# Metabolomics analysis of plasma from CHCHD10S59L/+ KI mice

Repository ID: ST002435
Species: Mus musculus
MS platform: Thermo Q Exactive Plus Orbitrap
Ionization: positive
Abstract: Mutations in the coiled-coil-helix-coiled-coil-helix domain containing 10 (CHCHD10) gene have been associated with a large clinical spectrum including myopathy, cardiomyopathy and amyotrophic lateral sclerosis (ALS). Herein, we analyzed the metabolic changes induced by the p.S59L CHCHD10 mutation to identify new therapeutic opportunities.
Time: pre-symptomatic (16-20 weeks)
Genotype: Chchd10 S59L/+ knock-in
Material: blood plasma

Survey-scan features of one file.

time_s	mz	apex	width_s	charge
3	124.087	5.7e5	2	-
9	112.076	5.6e5	8	-
10	113.964	3.7e5	20	-
13	124.087	5.8e5	26	-
14	112.076	5.8e5	7	-
25	120.102	3.7e5	5	-
29	130.159	4.4e5	59	-
30	139.123	7.7e5	12	-
30	124.087	5.3e5	1	-
32	83.061	1.6e6	66	-
32	139.988	6.4e5	11	-
34	120.102	3.8e5	12	-
36	124.087	5.3e5	7	-
36	113.964	3.4e5	14	-
40	139.988	5.6e5	2	-
40	113.964	3.6e5	9	-
42	112.076	5.9e5	31	-
43	139.988	6.2e5	13	-
45	61.041	6.2e5	21	-
51	527.851	6.7e5	51	1
51	120.102	3.9e5	12	-
51	113.964	3.6e5	23	-
51	112.076	6.2e5	7	-
53	124.087	5.6e5	25	-
53	486.824	4.1e5	56	-
55	508.829	4.0e5	63	-
55	120.102	3.7e5	17	-
56	112.076	5.7e5	7	-
57	740.160	4.4e5	4	1
61	271.061	3.7e5	3	1
62	255.066	1.2e6	3	1
63	280.049	1.1e6	3	1
64	335.023	4.4e5	3	1
64	134.060	4.3e5	3	-
66	766.658	5.6e5	3	1
66	780.637	4.8e5	3	1
66	792.674	4.2e5	3	1
66	603.536	3.8e5	4	-
66	768.580	2.4e6	3	1
66	740.549	1.4e6	3	1
66	679.569	9.7e5	4	1
66	764.643	5.9e5	3	1
66	846.759	5.6e5	3	1
66	790.659	5.2e5	3	1
66	794.616	5.0e5	3	1
66	792.637	4.7e5	3	1
66	764.607	4.3e5	3	-
66	750.591	4.2e5	2	-
66	685.560	4.2e5	3	-
66	778.622	4.1e5	2	1
66	820.632	4.1e5	3	1
66	748.612	4.0e5	3	-
66	776.643	3.6e5	3	1
66	750.627	3.5e5	3	1
66	708.580	3.5e5	3	-
66	762.629	3.4e5	3	-
66	776.606	3.4e5	3	-
67	319.228	2.3e6	4	1
67	693.548	1.5e6	4	-
67	694.561	7.7e5	2	-
67	601.521	5.9e5	3	-
67	319.285	5.4e5	3	-
67	722.594	4.9e5	3	1
67	637.562	4.1e5	3	-
67	760.588	3.8e5	4	-
67	806.653	3.7e5	3	1
67	711.575	3.5e5	3	-
67	638.574	3.4e5	3	-
67	848.773	3.4e5	4	-
67	794.653	3.4e5	3	1
67	575.505	9.7e5	4	1
67	279.196	8.0e5	3	-
67	243.211	9.3e5	6	-
67	397.384	6.6e5	5	-
67	687.574	6.3e5	3	1
67	128.063	6.2e5	7	-
67	257.227	5.6e5	5	-
67	336.312	5.2e5	3	-
67	631.495	5.2e5	4	1
67	337.274	4.1e5	5	-
67	702.216	3.9e5	3	3
67	615.500	3.7e5	4	-
67	686.561	3.6e5	3	-
67	790.622	3.5e5	4	-
67	241.196	3.4e5	6	-
67	615.370	1.8e6	3	1
67	632.397	1.5e6	3	1
67	869.377	1.4e6	3	-
67	315.196	1.4e6	6	1
67	719.564	1.3e6	4	1
67	677.553	1.3e6	4	1
67	640.517	8.9e5	3	-
67	714.607	8.3e5	4	1
67	577.521	6.9e5	4	1
67	605.480	6.6e5	4	1
67	712.589	6.3e5	4	1
67	339.290	6.3e5	6	-
67	680.482	6.0e5	3	1
67	189.164	5.7e5	6	-
67	634.542	5.3e5	3	1
67	786.590	5.1e5	4	-
67	261.186	4.8e5	5	-
67	591.500	4.7e5	3	-
67	628.197	4.4e5	3	1
67	229.196	4.2e5	4	-
67	219.211	4.0e5	5	-
67	710.559	4.0e5	3	-
67	155.086	3.7e5	5	-
67	381.353	3.7e5	5	-
67	259.243	3.4e5	5	-
68	736.590	1.7e6	3	1
68	738.603	1.1e6	3	1
68	636.558	8.4e5	3	-
68	666.533	7.6e5	3	1
68	610.543	6.9e5	3	1
68	638.339	6.8e5	3	-
68	648.392	6.7e5	3	1
68	607.495	6.2e5	3	1
68	784.575	5.3e5	4	1
68	203.180	5.3e5	6	-
68	633.510	4.9e5	3	-
68	617.516	4.2e5	3	-
68	721.578	4.1e5	4	-
68	287.274	3.5e5	5	-
68	668.548	7.0e5	3	-
68	695.564	5.9e5	3	-
68	703.569	5.6e5	3	-
68	589.484	5.1e5	4	1
68	717.548	5.1e5	4	1
68	701.553	4.8e5	4	-
68	778.597	4.4e5	3	-
68	621.313	1.0e6	3	1
68	752.583	9.1e5	4	1
68	352.221	7.3e5	5	-
68	313.275	5.8e5	5	-
68	642.533	5.2e5	3	-
68	661.559	4.5e5	4	-
68	215.180	4.3e5	5	-
68	329.176	3.5e5	5	-
68	771.598	3.5e5	4	-
68	682.366	1.3e6	3	1
68	384.372	4.2e5	5	-
68	313.181	3.6e5	4	-
69	335.223	2.2e6	9	-
69	754.601	1.6e6	4	1
69	472.335	1.0e6	3	1
69	347.186	8.9e5	4	-
69	371.102	7.8e5	3	1
69	337.025	4.6e5	2	-
69	733.543	4.1e5	4	-
69	363.182	3.6e5	5	-
69	350.206	3.4e5	4	-
69	431.180	1.9e6	3	1
69	419.317	8.1e5	3	1
69	223.064	5.5e5	3	-
69	149.024	1.2e6	5	-
69	544.365	1.2e6	3	1
69	460.296	9.9e5	3	-
69	380.338	6.9e5	3	-
69	461.400	6.4e5	2	-
69	395.244	5.8e5	2	-
69	353.233	4.9e5	6	-
69	502.411	4.0e5	2	-
69	365.321	3.5e5	5	-
69	389.197	3.4e5	3	-
70	484.307	1.4e6	3	-
70	391.285	1.0e6	4	1
70	513.286	6.4e5	2	-
70	430.289	3.6e5	2	-
70	369.228	3.4e5	4	-
70	326.233	1.2e6	3	-
70	365.197	7.0e5	5	1
70	385.348	1.1e6	7	-
70	165.091	9.4e5	5	-
70	627.501	9.1e5	3	-
70	694.580	6.2e5	2	1
70	452.396	4.7e5	3	-
70	249.113	4.6e5	2	-
70	363.312	4.4e5	3	-
70	465.360	3.7e5	2	-
70	614.480	3.7e5	2	-
70	463.379	8.0e5	3	-
70	172.116	4.4e5	3	-
70	371.259	4.4e5	2	-
70	141.070	4.3e5	6	-
70	308.223	3.8e5	3	-
71	478.463	1.7e6	2	1
71	424.365	1.1e6	3	-
71	327.232	1.0e6	2	-
71	333.171	9.1e5	3	-
71	187.097	7.7e5	3	-
71	321.243	6.0e5	3	-
71	325.217	5.2e5	2	-
71	233.227	4.9e5	5	-
71	386.351	4.6e5	4	-
71	312.218	4.5e5	2	-
71	485.569	4.2e5	2	-
71	305.248	3.8e5	2	-
71	205.159	3.4e5	3	-
71	127.076	2.2e6	3	-
71	217.123	1.6e6	2	-
71	408.239	1.5e6	4	1
71	638.517	1.4e6	2	1
71	169.086	1.3e6	3	-
71	129.091	1.0e6	3	-
71	251.201	9.9e5	3	-
71	440.229	8.3e5	4	-
71	99.045	6.5e5	3	-
71	231.160	6.1e5	5	-
71	500.302	5.4e5	2	-
71	317.176	4.8e5	3	-
71	234.149	4.7e5	2	-
71	389.270	4.5e5	2	-
71	396.421	4.5e5	2	-
71	323.259	4.5e5	1	-
71	157.123	4.1e5	3	-
71	538.540	3.7e5	1	-
71	256.155	1.9e6	5	-
71	238.144	1.7e6	2	-
71	499.270	1.6e6	3	1
71	235.133	1.4e6	2	-
71	307.227	1.3e6	2	-
71	104.063	1.3e6	3	-
71	280.236	1.1e6	3	-
71	523.247	1.0e6	4	-
71	235.170	8.8e5	2	-
71	379.249	8.5e5	4	-
71	624.501	8.4e5	3	-
71	111.045	8.3e5	6	-
71	205.123	8.0e5	3	-
71	543.345	7.6e5	2	-
71	343.228	6.9e5	3	-
71	472.218	6.4e5	2	-
71	187.112	6.4e5	4	-
71	464.448	6.3e5	2	-
71	203.107	6.3e5	3	-
71	217.159	6.2e5	3	-
71	85.029	6.0e5	4	-
71	466.230	6.0e5	2	-
71	69.034	4.8e5	2	-
71	199.112	4.3e5	2	-
71	424.234	4.0e5	3	-
71	481.260	4.0e5	2	-
71	485.005	3.9e5	1	-
71	314.270	3.9e5	2	-
71	97.029	3.4e5	2	-
71	366.374	2.1e6	3	1
71	368.390	2.0e6	2	-
71	516.334	1.9e6	3	1
71	354.374	1.8e6	2	-
71	518.312	1.6e6	5	-
71	116.053	1.5e6	2	-
71	325.238	1.5e6	3	-
71	237.185	1.3e6	4	-
71	309.207	1.2e6	7	-
71	341.212	1.1e6	3	-
71	129.070	9.5e5	9	-
71	399.327	9.4e5	3	-
71	221.118	8.7e5	4	-
71	454.390	8.5e5	4	-
71	219.175	8.4e5	9	-
71	464.302	8.0e5	3	-
71	299.201	7.9e5	3	-
71	340.264	6.9e5	2	-
71	415.358	6.6e5	2	-
71	301.181	6.3e5	3	-
71	229.123	5.7e5	3	-
71	233.154	5.4e5	3	-
71	263.201	5.3e5	3	-
71	240.160	4.9e5	2	-
71	251.238	4.5e5	2	-
71	321.207	4.2e5	2	-
71	427.359	3.5e5	2	-
72	507.273	1.8e6	5	1
72	206.154	1.8e6	3	-
72	164.152	1.6e6	4	-
72	301.217	1.6e6	3	-
72	330.265	1.5e6	4	-
72	359.223	1.5e6	5	-
72	447.275	1.3e6	3	-
72	400.234	1.2e6	6	-
72	103.055	1.1e6	4	-
72	675.679	8.8e5	2	-
72	394.369	8.0e5	2	-
72	197.154	7.9e5	3	-
72	242.212	6.5e5	3	-
72	350.233	6.0e5	2	-
72	201.164	5.9e5	6	-
72	240.196	5.9e5	2	-
72	273.186	5.7e5	3	-
72	417.337	5.3e5	3	-
72	303.196	5.1e5	2	-
72	81.034	4.6e5	3	-
72	272.223	1.9e6	3	-
72	83.086	1.7e6	2	-
72	227.212	9.4e5	3	-
72	269.212	8.4e5	2	-
72	229.180	6.1e5	2	-
72	516.296	6.0e5	2	-
72	352.358	5.9e5	2	-
72	190.159	5.1e5	2	-
72	420.385	4.8e5	2	-
72	69.070	1.6e6	2	-
72	180.175	1.6e6	4	-
72	250.144	1.5e6	2	-
72	99.081	1.1e6	6	-
72	340.322	9.6e5	2	-
72	213.149	7.8e5	4	-
72	143.086	6.5e5	7	-
72	391.213	5.4e5	3	-
72	210.186	2.3e6	3	-
72	207.138	2.2e6	3	-
72	145.101	2.0e6	4	-
72	771.649	1.7e6	2	-
72	421.319	1.5e6	4	-
72	408.385	1.5e6	4	-
72	298.312	1.5e6	2	-
72	236.201	1.1e6	3	-
72	392.244	9.6e5	6	-
72	519.316	7.3e5	5	-
72	139.076	6.3e5	4	-
72	192.151	5.9e5	2	-
72	266.212	5.8e5	2	-
73	317.212	2.3e6	4	1
73	321.316	2.1e6	3	-
73	267.207	1.5e6	2	-
73	59.037	1.4e6	4	-
73	225.149	1.1e6	3	-
73	307.191	1.1e6	10	-
73	112.076	1.0e6	5	-
73	438.395	9.5e5	2	-
73	121.065	9.5e5	7	-
73	139.988	9.0e5	3	-
73	274.166	8.2e5	3	-
73	368.353	8.1e5	2	-
73	334.312	7.7e5	3	-
73	183.175	7.3e5	3	-
73	222.149	5.8e5	1	-
73	161.133	2.3e6	15	-
73	194.118	1.8e6	2	-
73	86.061	1.3e6	2	-
73	380.353	1.3e6	2	-
73	339.196	7.6e5	2	-
73	313.238	6.8e5	2	-
73	133.065	6.3e5	11	-
73	223.133	5.8e5	3	-
73	112.084	5.8e5	2	-
73	424.380	2.6e6	3	-
73	128.107	2.3e6	4	-
73	97.065	2.3e6	6	-
73	667.600	1.5e6	2	-
73	165.164	1.5e6	6	-
73	406.369	1.4e6	3	-
73	468.390	1.4e6	3	-
73	369.183	1.4e6	3	-
73	83.050	1.2e6	5	-
73	325.322	1.2e6	2	-
73	335.295	1.2e6	2	-
73	772.652	1.0e6	2	-
73	422.364	8.9e5	3	-
73	285.218	8.4e5	2	-
73	593.599	8.2e5	3	-
73	282.654	6.5e5	2	-
73	366.338	6.4e5	2	-
73	138.100	6.3e5	4	-
74	240.233	2.4e6	3	-
74	715.585	2.4e6	2	1
74	127.112	2.3e6	3	-
74	270.280	1.9e6	4	-
74	350.306	1.8e6	5	-
74	100.076	1.7e6	4	-
74	85.065	1.6e6	4	-
74	249.170	1.4e6	3	-
74	370.333	1.4e6	4	-
74	71.086	1.4e6	2	-
74	367.212	1.3e6	3	-
74	71.050	1.1e6	3	-
74	382.205	1.1e6	4	-
74	520.510	9.5e5	3	-
74	110.097	9.2e5	3	-
74	511.521	9.0e5	2	-
74	205.195	8.2e5	2	-
74	180.139	6.9e5	2	-
74	126.092	6.5e5	2	-
74	366.301	2.0e6	3	-
74	141.091	2.0e6	4	-
74	436.271	1.5e6	2	-
74	115.055	1.5e6	10	-
74	167.143	1.3e6	2	-
74	209.190	1.0e6	2	-
74	195.175	9.3e5	3	-
74	289.180	8.1e5	3	-
74	184.134	7.5e5	2	-
74	72.044	7.5e5	5	-
74	326.306	2.6e6	3	-
74	367.249	2.5e6	2	-
74	59.037	1.4e6	3	-
74	151.148	1.4e6	6	-
74	357.207	1.2e6	9	-
74	211.157	1.2e6	2	-
